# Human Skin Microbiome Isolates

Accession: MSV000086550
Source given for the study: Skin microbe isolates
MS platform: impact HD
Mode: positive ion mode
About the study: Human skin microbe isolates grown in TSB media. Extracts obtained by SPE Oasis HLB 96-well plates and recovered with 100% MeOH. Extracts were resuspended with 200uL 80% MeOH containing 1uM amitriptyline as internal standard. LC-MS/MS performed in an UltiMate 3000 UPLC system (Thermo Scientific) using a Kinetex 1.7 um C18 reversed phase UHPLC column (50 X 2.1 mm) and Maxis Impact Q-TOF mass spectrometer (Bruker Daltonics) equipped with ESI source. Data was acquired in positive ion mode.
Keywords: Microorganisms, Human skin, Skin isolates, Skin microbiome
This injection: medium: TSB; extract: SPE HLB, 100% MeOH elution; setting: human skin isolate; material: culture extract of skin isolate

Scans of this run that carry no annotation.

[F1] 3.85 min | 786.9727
peak_list = [(70.036, 379), (86.070, 671), (120.057, 231), (127.065, 190), (129.081, 279), (155.062, 244), (169.115, 184), (171.058, 349), (183.131, 569), (189.069, 999), (197.113, 184), (211.128, 535), (227.088, 199), (229.139, 370), (231.156, 522), (244.119, 170), (263.126, 499), (280.155, 199), (302.137, 170), (324.217, 231), (360.184, 589), (384.145, 205), (393.243, 221), (441.301, 432), (478.264, 215), (566.820, 181), (614.842, 177), (783.400, 174)]

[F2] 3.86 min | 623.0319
peak_list = [(125.968, 43), (171.058, 41), (189.069, 167), (269.925, 58), (287.937, 51), (289.933, 76), (290.916, 52), (291.927, 51), (311.938, 41), (329.949, 42), (331.945, 133), (333.941, 44), (351.951, 86), (353.947, 48), (373.958, 48), (393.964, 244), (413.972, 160), (415.966, 143), (455.983, 204), (457.979, 66), (475.990, 232), (477.986, 413), (540.004, 999), (541.007, 96), (558.015, 336), (623.031, 881)]

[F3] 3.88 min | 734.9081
peak_list = [(70.036, 57), (86.033, 86), (86.070, 107), (120.058, 108), (129.079, 41), (143.096, 44), (169.116, 53), (171.059, 62), (183.131, 52), (189.070, 999), (190.073, 102), (211.128, 49), (227.088, 80), (229.140, 41), (231.156, 41), (263.128, 72), (284.112, 46), (342.169, 43), (583.325, 55), (601.337, 57), (652.403, 47), (680.399, 86)]

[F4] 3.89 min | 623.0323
peak_list = [(125.969, 51), (189.070, 113), (269.925, 48), (274.920, 40), (287.936, 51), (289.932, 70), (290.916, 48), (291.929, 42), (311.939, 43), (329.948, 42), (331.945, 141), (351.953, 88), (353.947, 56), (373.957, 48), (393.964, 251), (395.961, 44), (413.971, 164), (415.967, 142), (455.984, 213), (457.979, 68), (475.990, 219), (477.986, 377), (540.004, 999), (541.007, 104), (558.015, 317), (623.031, 948)]

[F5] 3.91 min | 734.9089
peak_list = [(70.037, 61), (86.034, 118), (86.070, 131), (110.047, 52), (120.057, 121), (127.066, 51), (129.081, 78), (136.055, 48), (155.062, 89), (169.114, 70), (171.057, 107), (183.131, 56), (188.084, 52), (189.070, 999), (190.072, 126), (197.113, 53), (199.090, 57), (211.128, 54), (227.088, 66), (229.140, 85), (263.127, 188), (284.113, 54), (360.185, 57), (488.250, 48), (583.324, 55), (601.334, 66), (644.008, 124), (680.398, 61)]

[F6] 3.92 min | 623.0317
peak_list = [(125.969, 41), (189.070, 56), (269.925, 43), (287.936, 49), (289.931, 83), (290.916, 54), (291.927, 47), (329.949, 49), (331.945, 127), (333.940, 44), (351.952, 95), (353.946, 48), (373.956, 40), (393.964, 241), (395.960, 40), (413.971, 169), (415.967, 140), (455.983, 200), (457.978, 79), (475.990, 222), (477.984, 400), (478.983, 42), (540.004, 999), (541.006, 98), (558.015, 339), (623.032, 922)]

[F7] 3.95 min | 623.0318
peak_list = [(125.969, 40), (189.069, 163), (269.925, 48), (287.936, 51), (289.932, 77), (290.917, 45), (291.927, 48), (329.949, 40), (331.944, 136), (333.940, 46), (351.951, 96), (353.947, 46), (393.964, 252), (395.959, 43), (413.972, 160), (415.967, 137), (455.982, 199), (457.979, 72), (475.989, 224), (477.986, 382), (540.004, 999), (541.005, 95), (558.015, 334), (623.031, 927)]

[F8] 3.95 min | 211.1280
peak_list = [(70.036, 786), (71.042, 84), (72.016, 137), (86.069, 374), (98.035, 799), (112.000, 57), (114.068, 424), (122.999, 80), (127.065, 54), (134.040, 53), (135.068, 55), (138.105, 787), (153.046, 185), (154.054, 999), (155.057, 67), (155.137, 99), (166.105, 56), (167.040, 59), (183.131, 302), (194.103, 69), (197.112, 66), (211.127, 921)]

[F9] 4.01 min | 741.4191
peak_list = [(70.036, 43), (86.069, 79), (120.057, 82), (129.081, 54), (171.056, 43), (183.132, 48), (189.070, 51), (211.129, 54), (227.103, 119), (231.156, 58), (255.099, 477), (256.104, 60), (263.128, 80), (283.096, 999), (284.099, 188), (380.153, 917), (381.156, 265), (465.246, 99), (493.242, 190), (494.245, 77)]

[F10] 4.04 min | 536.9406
peak_list = [(70.036, 124), (84.053, 92), (86.034, 42), (86.070, 59), (110.047, 65), (115.063, 43), (120.058, 82), (129.080, 163), (136.054, 96), (169.114, 119), (171.058, 67), (197.111, 69), (211.132, 51), (217.116, 72), (226.140, 157), (229.138, 58), (263.127, 346), (264.131, 77), (326.158, 43), (389.179, 59), (512.240, 54), (513.234, 93), (513.735, 50), (521.248, 80), (526.241, 220), (526.741, 126), (535.245, 999), (535.320, 101)]

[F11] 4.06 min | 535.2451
peak_list = [(70.036, 29), (129.080, 22), (136.054, 21), (169.114, 21), (184.188, 16), (263.127, 47), (498.229, 17), (499.236, 17), (504.228, 51), (504.728, 39), (505.228, 16), (512.242, 17), (512.738, 26), (513.231, 109), (513.733, 80), (514.235, 27), (517.233, 36), (517.730, 20), (520.238, 48), (520.740, 26), (521.247, 55), (521.748, 39), (522.248, 20), (526.239, 171), (526.740, 132), (527.240, 57), (533.324, 24), (535.244, 999)]

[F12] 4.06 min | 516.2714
peak_list = [(70.036, 140), (87.029, 114), (102.031, 55), (119.026, 63), (129.080, 85), (136.054, 912), (137.057, 107), (167.062, 55), (171.060, 58), (184.188, 999), (185.192, 167), (199.091, 246), (209.174, 158), (227.088, 300), (233.077, 156), (250.106, 189), (261.074, 82), (263.127, 57), (278.101, 130), (296.112, 132), (307.083, 108), (314.125, 126), (340.250, 95), (379.154, 73), (397.168, 116), (414.194, 93), (415.177, 74), (503.323, 57)]

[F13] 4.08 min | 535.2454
peak_list = [(70.036, 13), (136.054, 16), (184.189, 19), (198.205, 15), (263.125, 21), (499.233, 16), (504.227, 63), (504.726, 35), (505.229, 14), (506.235, 15), (511.239, 13), (512.240, 23), (512.736, 28), (513.233, 121), (513.734, 70), (514.237, 26), (517.233, 35), (517.733, 28), (520.241, 40), (520.742, 31), (521.247, 73), (521.748, 48), (522.251, 14), (526.241, 167), (526.739, 134), (527.241, 50), (527.739, 15), (535.245, 999)]

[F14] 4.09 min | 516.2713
peak_list = [(70.036, 73), (87.029, 108), (107.025, 59), (136.054, 910), (137.057, 97), (171.057, 53), (184.189, 999), (185.191, 140), (199.090, 162), (209.174, 153), (227.088, 244), (233.077, 130), (250.106, 135), (261.074, 83), (278.102, 165), (279.086, 57), (296.114, 127), (307.082, 74), (314.124, 129), (327.255, 67), (340.251, 68), (379.153, 66), (396.181, 52), (396.281, 61), (397.167, 115), (414.192, 73), (415.180, 75), (432.203, 62)]

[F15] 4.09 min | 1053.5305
peak_list = [(535.245, 616), (535.747, 347), (536.247, 122), (536.748, 33), (995.458, 34), (996.514, 26), (997.502, 44), (998.500, 26), (1013.538, 29), (1014.522, 76), (1015.528, 46), (1025.466, 57), (1026.471, 37), (1031.545, 121), (1032.550, 76), (1051.021, 26), (1053.528, 999)]

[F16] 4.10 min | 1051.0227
peak_list = [(535.245, 999), (535.747, 532), (536.247, 188), (536.750, 55), (996.515, 63), (997.495, 115), (998.500, 56), (1013.538, 61), (1014.522, 230), (1015.522, 113), (1025.464, 91), (1026.469, 46), (1031.548, 443), (1032.547, 215), (1033.554, 78), (1051.018, 127)]

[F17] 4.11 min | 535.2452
peak_list = [(70.037, 25), (129.080, 17), (136.054, 24), (184.189, 19), (198.205, 24), (263.125, 33), (396.688, 15), (498.227, 17), (504.227, 55), (504.729, 32), (506.241, 16), (511.233, 17), (512.240, 21), (512.741, 26), (513.232, 107), (513.732, 65), (514.233, 29), (517.234, 33), (517.731, 29), (520.239, 35), (520.740, 24), (521.246, 64), (521.748, 42), (526.239, 185), (526.740, 140), (527.240, 58), (527.743, 17), (535.245, 999)]

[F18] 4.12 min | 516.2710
peak_list = [(70.036, 119), (87.029, 115), (107.025, 61), (129.079, 60), (136.054, 987), (137.058, 104), (171.059, 69), (184.188, 999), (185.192, 161), (199.091, 235), (209.175, 159), (227.089, 226), (233.079, 140), (250.106, 152), (263.125, 88), (278.102, 184), (279.086, 77), (285.242, 83), (296.113, 141), (307.082, 72), (314.124, 152), (340.250, 76), (379.153, 62), (392.150, 60), (397.165, 106), (414.195, 63), (415.177, 67), (432.208, 73)]

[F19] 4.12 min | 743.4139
peak_list = [(70.036, 72), (136.090, 93), (145.081, 82), (147.096, 81), (157.081, 89), (164.087, 72), (182.100, 999), (183.102, 147), (184.114, 98), (209.117, 98), (211.131, 68), (223.133, 166), (225.148, 102), (234.099, 165), (251.130, 348), (252.132, 86), (253.146, 301), (260.114, 85), (268.156, 79), (382.231, 95), (384.246, 117), (432.248, 261), (433.250, 113), (434.262, 116), (449.275, 91), (563.346, 122), (565.360, 197), (566.364, 70)]

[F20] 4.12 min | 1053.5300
peak_list = [(120.058, 19), (360.182, 17), (535.245, 409), (535.746, 212), (536.248, 85), (536.748, 29), (995.463, 19), (997.496, 25), (1014.529, 47), (1015.521, 19), (1025.468, 28), (1031.545, 58), (1032.554, 43), (1053.529, 999)]

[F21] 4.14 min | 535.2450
peak_list = [(70.036, 100), (84.053, 49), (116.046, 45), (129.080, 118), (136.054, 85), (169.115, 95), (217.118, 45), (226.140, 73), (263.126, 226), (264.130, 42), (326.160, 43), (389.179, 44), (499.231, 42), (504.229, 66), (504.724, 48), (513.231, 163), (513.729, 104), (517.233, 46), (521.249, 72), (521.749, 45), (522.248, 49), (526.239, 195), (526.737, 136), (527.236, 84), (528.238, 50), (528.734, 42), (533.306, 64), (535.244, 999)]

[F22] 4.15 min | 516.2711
peak_list = [(70.036, 313), (86.069, 156), (87.030, 99), (102.031, 99), (110.048, 165), (113.036, 99), (115.063, 113), (116.047, 241), (120.057, 221), (127.064, 107), (129.080, 276), (136.054, 999), (155.062, 133), (169.083, 129), (169.116, 146), (171.058, 151), (184.188, 551), (189.065, 98), (198.206, 130), (199.093, 159), (211.128, 142), (226.141, 211), (227.088, 252), (240.117, 104), (250.105, 123), (253.147, 341), (263.125, 158), (425.180, 153)]

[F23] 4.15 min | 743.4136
peak_list = [(70.037, 147), (120.058, 169), (127.062, 107), (129.081, 204), (136.054, 125), (136.089, 103), (145.079, 150), (147.095, 109), (155.062, 135), (169.083, 103), (171.057, 189), (182.099, 999), (183.100, 211), (189.070, 103), (197.114, 104), (209.116, 176), (223.133, 256), (234.098, 194), (251.130, 427), (252.132, 136), (253.145, 291), (260.116, 134), (263.127, 210), (384.246, 110), (432.247, 340), (449.272, 129), (563.348, 205), (565.364, 251)]

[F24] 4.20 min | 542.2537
peak_list = [(136.054, 14), (198.206, 16), (497.736, 12), (502.727, 10), (505.234, 16), (506.242, 14), (511.236, 42), (511.735, 34), (512.234, 16), (518.240, 15), (518.740, 12), (519.250, 21), (519.747, 24), (520.241, 103), (520.741, 62), (521.242, 25), (524.243, 26), (524.741, 22), (525.243, 12), (527.247, 38), (527.750, 27), (528.254, 67), (528.756, 40), (533.248, 156), (533.749, 131), (534.248, 53), (534.747, 16), (542.253, 999)]

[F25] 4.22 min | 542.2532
peak_list = [(136.054, 19), (198.206, 16), (505.237, 12), (506.242, 17), (511.236, 50), (511.735, 33), (512.231, 13), (513.247, 12), (518.245, 14), (518.740, 11), (519.249, 15), (519.746, 24), (520.239, 117), (520.742, 62), (521.242, 23), (524.245, 26), (524.741, 29), (525.243, 13), (527.247, 44), (527.748, 26), (528.256, 62), (528.757, 38), (529.258, 17), (533.248, 156), (533.748, 128), (534.248, 59), (534.749, 12), (542.253, 999)]

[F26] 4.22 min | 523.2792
peak_list = [(70.036, 100), (87.028, 101), (107.024, 52), (119.026, 53), (136.054, 822), (137.057, 101), (171.059, 56), (195.059, 54), (198.205, 999), (199.091, 188), (199.209, 206), (223.191, 64), (227.088, 292), (233.078, 84), (250.105, 135), (261.075, 78), (278.101, 137), (296.115, 128), (307.082, 86), (314.125, 146), (341.269, 52), (354.267, 85), (379.153, 53), (397.166, 111), (414.195, 70), (415.176, 59), (432.204, 57), (521.343, 63)]

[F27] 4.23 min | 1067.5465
peak_list = [(542.254, 554), (542.755, 309), (543.257, 96), (543.757, 30), (544.255, 23), (1009.473, 28), (1010.524, 29), (1011.514, 36), (1027.549, 23), (1028.539, 71), (1029.544, 39), (1039.483, 58), (1040.486, 31), (1045.563, 116), (1046.566, 60), (1047.573, 26), (1065.537, 29), (1067.545, 999)]

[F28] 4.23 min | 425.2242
peak_list = [(70.037, 8), (110.046, 7), (119.063, 8), (129.046, 8), (129.081, 12), (130.979, 25), (133.079, 9), (148.992, 14), (149.037, 15), (155.066, 10), (163.018, 8), (163.053, 8), (167.003, 8), (183.101, 10), (213.072, 9), (217.105, 18), (245.101, 8), (246.109, 10), (259.081, 123), (260.084, 20), (313.172, 18), (363.226, 10), (389.199, 10), (393.962, 9), (407.214, 64), (408.220, 18), (409.216, 7), (425.224, 999)]

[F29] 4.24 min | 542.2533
peak_list = [(70.036, 16), (136.054, 16), (198.205, 17), (306.081, 15), (425.696, 11), (505.235, 16), (511.234, 44), (511.733, 32), (512.234, 13), (513.246, 14), (518.245, 19), (519.249, 19), (519.745, 23), (520.241, 105), (520.740, 70), (521.243, 30), (524.242, 27), (524.739, 25), (527.247, 39), (527.750, 24), (528.253, 59), (528.755, 36), (529.258, 12), (533.248, 167), (533.747, 127), (534.247, 57), (534.750, 17), (542.253, 999)]

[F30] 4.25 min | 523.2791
peak_list = [(70.036, 109), (87.028, 137), (119.027, 92), (120.058, 63), (129.079, 67), (136.054, 764), (137.057, 86), (143.061, 66), (167.062, 55), (198.205, 999), (199.090, 184), (199.208, 202), (223.191, 60), (227.088, 257), (233.076, 113), (250.106, 103), (261.074, 59), (278.101, 135), (279.087, 78), (296.113, 106), (299.259, 57), (307.081, 56), (314.124, 85), (375.121, 59), (397.171, 87), (414.192, 59), (415.175, 55), (521.337, 116)]

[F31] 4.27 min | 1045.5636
peak_list = [(136.055, 50), (198.206, 94), (199.092, 57), (227.089, 148), (278.101, 87), (279.087, 80), (314.126, 106), (397.165, 53), (455.318, 53), (517.335, 50), (618.384, 55), (751.432, 57), (768.453, 92), (983.519, 52), (992.513, 71), (993.503, 115), (1000.544, 53), (1009.543, 169), (1010.531, 231), (1011.515, 443), (1012.515, 229), (1013.517, 68), (1017.567, 57), (1027.553, 304), (1028.538, 716), (1029.539, 380), (1030.540, 128), (1045.563, 999)]

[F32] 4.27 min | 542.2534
peak_list = [(70.037, 56), (120.058, 26), (129.082, 33), (136.055, 31), (142.066, 58), (143.064, 26), (169.114, 31), (171.057, 32), (182.099, 32), (197.111, 25), (253.144, 59), (263.127, 60), (423.212, 31), (511.233, 72), (511.736, 42), (519.744, 33), (520.242, 122), (520.740, 99), (524.245, 42), (527.248, 35), (528.255, 85), (528.752, 42), (529.256, 24), (533.247, 167), (533.746, 150), (534.247, 88), (534.750, 38), (542.253, 999)]

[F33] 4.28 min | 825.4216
peak_list = [(131.063, 106), (143.064, 157), (145.029, 100), (145.079, 212), (155.064, 103), (157.081, 162), (171.097, 138), (174.072, 115), (182.099, 745), (183.102, 165), (184.114, 112), (209.117, 142), (223.134, 318), (233.118, 108), (234.098, 236), (251.130, 999), (252.132, 227), (260.114, 144), (268.157, 108), (274.132, 103), (288.148, 109), (382.232, 192), (407.215, 125), (432.249, 793), (433.252, 264), (449.276, 201), (563.346, 568), (564.347, 175)]

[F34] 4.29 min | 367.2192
peak_list = [(91.028, 478), (105.045, 653), (117.046, 457), (129.048, 679), (131.063, 601), (133.043, 354), (141.048, 488), (143.064, 522), (145.081, 422), (153.050, 395), (154.058, 566), (155.065, 999), (156.071, 290), (157.081, 369), (165.050, 259), (167.066, 708), (168.073, 264), (169.082, 674), (171.098, 261), (178.059, 323), (179.067, 406), (181.083, 659), (183.099, 371), (193.084, 904), (195.099, 378), (209.117, 306), (221.081, 563), (239.092, 362)]

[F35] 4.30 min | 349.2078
peak_list = [(105.046, 204), (117.046, 237), (128.040, 293), (129.048, 632), (131.064, 386), (141.049, 465), (143.063, 429), (153.048, 222), (154.056, 212), (155.066, 999), (156.071, 221), (157.081, 350), (167.066, 671), (168.074, 400), (169.083, 652), (180.075, 188), (181.083, 573), (182.090, 276), (183.099, 393), (185.115, 233), (193.083, 335), (195.099, 375), (196.107, 193), (197.115, 350), (207.102, 297), (209.117, 346), (238.156, 195), (349.209, 341)]

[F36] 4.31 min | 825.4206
peak_list = [(70.037, 112), (143.064, 175), (145.080, 217), (157.082, 141), (171.059, 116), (171.098, 116), (182.100, 804), (183.101, 140), (184.115, 180), (197.117, 123), (209.116, 154), (223.133, 255), (234.098, 247), (251.129, 999), (252.131, 197), (253.145, 258), (260.114, 147), (266.141, 119), (268.159, 145), (382.232, 218), (384.247, 108), (407.213, 168), (432.248, 669), (433.251, 254), (449.275, 185), (563.346, 521), (564.349, 205), (565.361, 222)]

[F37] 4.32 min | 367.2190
peak_list = [(91.028, 568), (105.045, 774), (117.046, 475), (129.047, 792), (131.063, 746), (133.043, 337), (141.049, 487), (143.064, 518), (145.080, 453), (153.050, 372), (154.057, 524), (155.065, 999), (156.071, 288), (157.081, 444), (165.050, 338), (167.067, 882), (169.082, 630), (171.098, 311), (178.059, 356), (179.066, 433), (181.083, 652), (183.099, 441), (193.084, 747), (195.099, 433), (207.100, 290), (209.117, 339), (221.081, 481), (239.092, 291)]

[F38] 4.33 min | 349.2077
peak_list = [(91.028, 299), (105.045, 351), (117.046, 367), (129.048, 706), (131.063, 405), (141.048, 559), (143.064, 532), (145.080, 315), (153.050, 291), (155.065, 999), (156.071, 379), (157.081, 488), (165.051, 406), (167.067, 952), (168.072, 446), (169.082, 809), (179.067, 310), (181.082, 782), (182.090, 306), (183.100, 472), (185.114, 289), (195.100, 567), (197.115, 372), (207.100, 358), (209.117, 535), (223.131, 311), (237.148, 357), (349.208, 616)]

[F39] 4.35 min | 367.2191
peak_list = [(91.028, 705), (93.044, 314), (105.045, 909), (117.046, 616), (119.026, 311), (129.048, 762), (131.063, 866), (133.043, 460), (141.049, 610), (143.064, 527), (145.081, 608), (153.049, 302), (154.057, 367), (155.065, 999), (156.071, 305), (157.081, 559), (167.067, 836), (168.072, 353), (169.083, 814), (171.098, 440), (173.113, 275), (179.067, 421), (181.083, 760), (183.098, 412), (193.084, 584), (195.101, 562), (207.101, 285), (209.116, 277)]

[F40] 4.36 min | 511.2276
peak_list = [(70.036, 455), (84.054, 166), (86.070, 114), (110.046, 244), (115.063, 177), (120.058, 287), (127.065, 142), (129.080, 450), (136.054, 540), (155.061, 169), (169.113, 270), (171.056, 160), (183.132, 293), (197.112, 233), (217.116, 309), (226.138, 264), (231.110, 285), (244.117, 115), (244.152, 164), (245.109, 115), (263.127, 319), (264.127, 142), (266.149, 165), (337.213, 147), (371.201, 117), (389.210, 195), (407.211, 999), (408.217, 303)]

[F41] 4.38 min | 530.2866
peak_list = [(70.036, 173), (86.069, 71), (87.029, 117), (120.057, 119), (129.080, 117), (136.054, 999), (137.057, 84), (171.056, 91), (199.092, 148), (212.222, 954), (213.225, 186), (226.138, 109), (227.086, 339), (233.078, 102), (250.105, 139), (254.235, 88), (261.074, 93), (278.102, 131), (279.086, 98), (296.113, 137), (314.126, 82), (355.285, 87), (368.284, 101), (392.147, 75), (397.164, 185), (414.189, 93), (415.176, 85), (432.202, 77)]

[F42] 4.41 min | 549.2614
peak_list = [(70.036, 13), (136.053, 19), (212.222, 14), (229.141, 25), (263.127, 14), (513.248, 17), (518.243, 44), (518.743, 27), (519.247, 17), (525.247, 20), (526.255, 20), (526.752, 19), (527.249, 109), (527.749, 65), (528.249, 20), (531.252, 23), (531.749, 33), (534.257, 40), (534.756, 26), (535.263, 61), (535.763, 31), (536.265, 12), (540.255, 158), (540.756, 133), (541.257, 53), (541.756, 14), (547.359, 49), (549.261, 999)]

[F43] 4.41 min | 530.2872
peak_list = [(70.036, 139), (87.028, 61), (91.028, 59), (102.030, 53), (107.025, 54), (136.054, 965), (137.057, 81), (161.073, 55), (171.058, 72), (199.090, 214), (212.221, 999), (213.225, 215), (227.088, 285), (228.089, 52), (233.077, 110), (237.207, 135), (250.105, 83), (261.074, 90), (278.103, 132), (296.112, 137), (307.083, 72), (314.125, 119), (355.288, 55), (379.157, 58), (392.149, 66), (397.167, 129), (414.194, 95), (432.202, 67)]

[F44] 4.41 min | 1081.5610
peak_list = [(549.261, 452), (549.764, 258), (550.263, 100), (550.767, 27), (551.259, 23), (1023.493, 28), (1025.521, 33), (1041.569, 19), (1042.558, 48), (1043.551, 36), (1053.499, 47), (1054.503, 27), (1059.578, 81), (1060.580, 55), (1061.594, 23), (1081.560, 999)]

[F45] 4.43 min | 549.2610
peak_list = [(70.036, 24), (136.053, 19), (211.129, 15), (212.224, 14), (229.141, 24), (263.128, 14), (518.245, 50), (518.743, 43), (519.741, 17), (520.253, 16), (526.257, 22), (526.755, 15), (527.250, 123), (527.748, 85), (528.251, 31), (531.253, 32), (531.748, 23), (532.249, 15), (534.254, 34), (534.756, 25), (535.261, 68), (535.766, 39), (540.256, 162), (540.755, 134), (541.256, 62), (541.758, 15), (547.358, 75), (549.261, 999)]

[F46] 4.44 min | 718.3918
peak_list = [(70.036, 271), (86.070, 260), (101.046, 140), (102.030, 432), (115.063, 846), (136.054, 799), (141.081, 163), (198.107, 231), (226.104, 999), (226.202, 377), (227.108, 121), (231.082, 219), (244.117, 125), (247.093, 132), (249.147, 194), (328.241, 297), (356.236, 536), (357.239, 164), (389.176, 173), (470.316, 115), (540.769, 189), (541.274, 120), (549.260, 221), (549.763, 172), (709.384, 129), (709.884, 169), (710.381, 122), (718.393, 365)]

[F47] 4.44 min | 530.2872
peak_list = [(70.037, 80), (102.030, 88), (110.046, 101), (120.058, 84), (127.065, 89), (129.080, 145), (136.055, 868), (137.059, 150), (143.060, 115), (155.061, 125), (171.061, 131), (199.089, 116), (212.222, 999), (213.225, 187), (226.138, 96), (227.089, 327), (233.078, 142), (250.104, 106), (275.090, 94), (278.100, 131), (296.115, 114), (314.127, 157), (366.120, 77), (375.120, 75), (396.177, 85), (397.170, 93), (409.222, 151), (432.205, 93)]

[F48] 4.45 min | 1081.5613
peak_list = [(86.068, 18), (120.057, 30), (127.061, 11), (129.079, 11), (189.070, 16), (227.089, 23), (286.124, 11), (296.188, 12), (341.135, 10), (341.177, 11), (549.259, 251), (549.760, 125), (550.265, 52), (550.763, 28), (599.359, 15), (737.871, 19), (1009.518, 11), (1023.479, 19), (1024.487, 12), (1025.517, 18), (1026.519, 13), (1042.550, 32), (1043.555, 17), (1053.505, 29), (1054.501, 15), (1059.572, 41), (1060.592, 41), (1081.560, 999)]

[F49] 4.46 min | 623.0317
peak_list = [(269.924, 52), (274.920, 42), (287.936, 48), (289.932, 83), (290.917, 46), (291.927, 47), (311.937, 47), (329.948, 49), (331.944, 141), (333.942, 50), (351.951, 97), (353.948, 54), (373.956, 46), (393.964, 270), (395.959, 47), (413.972, 155), (415.966, 154), (455.983, 212), (457.979, 74), (475.989, 236), (477.985, 377), (478.984, 42), (540.003, 999), (541.007, 109), (558.015, 318), (623.031, 898)]

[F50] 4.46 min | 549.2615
peak_list = [(70.036, 172), (110.047, 55), (120.057, 66), (127.065, 86), (129.080, 140), (136.055, 82), (155.062, 83), (169.114, 59), (171.057, 69), (182.100, 84), (183.131, 111), (197.114, 63), (211.131, 143), (226.140, 141), (229.141, 155), (239.130, 65), (263.124, 103), (518.238, 88), (518.735, 61), (526.751, 72), (527.251, 201), (527.747, 83), (535.267, 84), (540.254, 134), (540.751, 118), (546.348, 122), (547.357, 594), (549.259, 999)]

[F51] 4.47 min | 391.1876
peak_list = [(154.995, 71), (195.033, 43), (195.068, 40), (211.063, 322), (227.058, 72), (303.095, 65), (318.118, 128), (335.121, 182), (336.127, 44), (359.159, 470), (360.164, 154), (361.162, 45), (374.184, 955), (375.188, 287), (376.180, 68), (389.217, 50), (391.187, 999)]
